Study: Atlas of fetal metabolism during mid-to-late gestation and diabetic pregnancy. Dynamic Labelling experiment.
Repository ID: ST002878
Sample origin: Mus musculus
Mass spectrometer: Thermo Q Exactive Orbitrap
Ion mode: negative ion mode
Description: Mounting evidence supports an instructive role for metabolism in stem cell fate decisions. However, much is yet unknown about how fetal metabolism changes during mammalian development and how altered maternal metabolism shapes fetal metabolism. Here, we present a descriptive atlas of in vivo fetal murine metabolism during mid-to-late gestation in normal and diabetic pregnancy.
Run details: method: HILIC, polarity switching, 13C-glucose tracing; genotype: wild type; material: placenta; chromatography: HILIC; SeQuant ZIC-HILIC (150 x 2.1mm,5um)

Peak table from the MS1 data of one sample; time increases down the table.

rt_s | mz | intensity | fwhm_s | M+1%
401 | 140.9381 | 7.0e4 | 81 | -
401 | 498.7078 | 4.8e4 | 31 | -
401 | 274.1767 | 4.6e4 | 16 | -
401 | 96.9876 | 4.0e4 | 72 | -
401 | 254.6970 | 3.6e4 | 31 | -
401 | 84.0076 | 3.2e4 | 32 | -
401 | 392.7830 | 3.0e4 | 28 | -
401 | 184.9282 | 2.8e4 | 22 | -
401 | 127.0749 | 2.8e4 | 16 | -
401 | 185.0806 | 2.2e4 | 26 | -
401 | 517.1752 | 2.2e4 | 13 | -
401 | 245.0358 | 2.1e4 | 16 | -
404 | 153.0267 | 1.7e5 | 10 | -
404 | 346.0729 | 1.5e5 | 22 | -
404 | 530.0793 | 1.4e5 | 10 | -
404 | 200.9407 | 1.2e5 | 44 | -
404 | 208.9935 | 9.7e4 | 10 | -
404 | 290.9397 | 8.9e4 | 10 | -
404 | 161.9560 | 8.0e4 | 68 | -
404 | 521.9218 | 7.9e4 | 19 | -
404 | 159.0285 | 7.8e4 | 16 | -
404 | 362.8798 | 7.6e4 | 10 | -
404 | 95.0237 | 6.5e4 | 13 | -
404 | 308.9114 | 4.8e4 | 13 | -
404 | 78.9553 | 4.5e4 | 28 | -
404 | 353.0581 | 4.0e4 | 22 | -
404 | 423.7650 | 3.9e4 | 28 | -
404 | 310.7928 | 3.3e4 | 22 | -
404 | 193.0341 | 3.1e4 | 13 | -
404 | 228.8468 | 2.1e4 | 26 | -
408 | 360.9212 | 1.6e5 | 19 | -
408 | 367.0414 | 1.5e5 | 9 | -
408 | 101.0706 | 1.3e5 | 21 | -
408 | 404.9969 | 1.3e5 | 9 | -
408 | 442.8667 | 1.2e5 | 19 | -
408 | 378.8931 | 1.0e5 | 18 | -
408 | 282.9732 | 9.1e4 | 18 | -
408 | 420.8850 | 9.1e4 | 15 | -
408 | 149.0440 | 8.5e4 | 19 | -
408 | 107.0237 | 7.7e4 | 34 | -
408 | 111.0186 | 6.8e4 | 28 | -
408 | 385.8954 | 6.4e4 | 22 | -
408 | 306.9531 | 5.4e4 | 15 | -
408 | 184.0133 | 5.0e4 | 18 | -
408 | 498.8328 | 4.6e4 | 12 | -
408 | 288.9812 | 4.5e4 | 15 | -
408 | 97.0393 | 4.2e4 | 18 | -
408 | 112.0390 | 3.9e4 | 22 | -
408 | 287.8513 | 3.9e4 | 28 | -
408 | 161.9514 | 3.6e4 | 78 | -
408 | 249.9817 | 3.6e4 | 26 | -
408 | 336.1670 | 3.5e4 | 13 | -
408 | 82.0284 | 3.4e4 | 28 | -
408 | 96.0077 | 3.2e4 | 28 | -
408 | 269.8793 | 2.9e4 | 31 | -
408 | 200.9080 | 2.4e4 | 19 | -
411 | 458.8405 | 1.4e5 | 18 | -
411 | 145.0545 | 1.4e5 | 21 | -
411 | 73.5678 | 1.3e5 | 12 | -
411 | 165.9898 | 1.2e5 | 15 | -
411 | 793.9777 | 8.9e4 | 15 | -
411 | 165.0179 | 8.8e4 | 25 | -
411 | 684.0818 | 8.4e4 | 12 | -
411 | 91.0490 | 8.2e4 | 15 | -
411 | 562.0340 | 6.9e4 | 24 | -
411 | 236.8725 | 6.3e4 | 34 | -
411 | 460.8388 | 6.3e4 | 15 | -
411 | 738.0108 | 6.2e4 | 15 | -
411 | 218.9128 | 5.9e4 | 65 | -
411 | 727.0664 | 5.8e4 | 21 | -
411 | 145.0493 | 5.0e4 | 49 | -
411 | 230.0062 | 4.8e4 | 12 | -
411 | 514.8064 | 4.7e4 | 12 | -
411 | 266.0099 | 4.1e4 | 53 | -
411 | 73.5668 | 3.9e4 | 12 | -
411 | 333.0585 | 3.8e4 | 35 | -
411 | 326.1275 | 3.6e4 | 18 | -
411 | 217.1183 | 3.5e4 | 12 | -
411 | 238.8968 | 3.5e4 | 35 | -
411 | 458.7541 | 3.3e4 | 28 | -
411 | 100.9632 | 3.3e4 | 68 | -
411 | 303.9498 | 3.3e4 | 12 | -
411 | 270.8478 | 3.0e4 | 35 | -
411 | 103.0022 | 2.6e4 | 22 | -
411 | 120.9710 | 2.2e4 | 26 | -
414 | 141.9722 | 1.7e5 | 81 | -
414 | 119.0002 | 1.6e5 | 80 | -
414 | 292.0794 | 1.5e5 | 12 | -
414 | 97.9824 | 1.5e5 | 81 | -
414 | 254.8707 | 1.4e5 | 59 | -
414 | 383.8354 | 1.4e5 | 15 | -
414 | 301.8902 | 1.3e5 | 15 | -
414 | 240.8564 | 1.2e5 | 59 | -
414 | 207.9676 | 1.2e5 | 15 | -
414 | 210.8807 | 1.2e5 | 59 | -
414 | 245.9236 | 1.0e5 | 18 | -
414 | 436.7723 | 9.6e4 | 56 | -
414 | 194.9068 | 8.9e4 | 68 | -
414 | 98.9472 | 8.6e4 | 52 | -
414 | 110.0068 | 8.1e4 | 21 | -
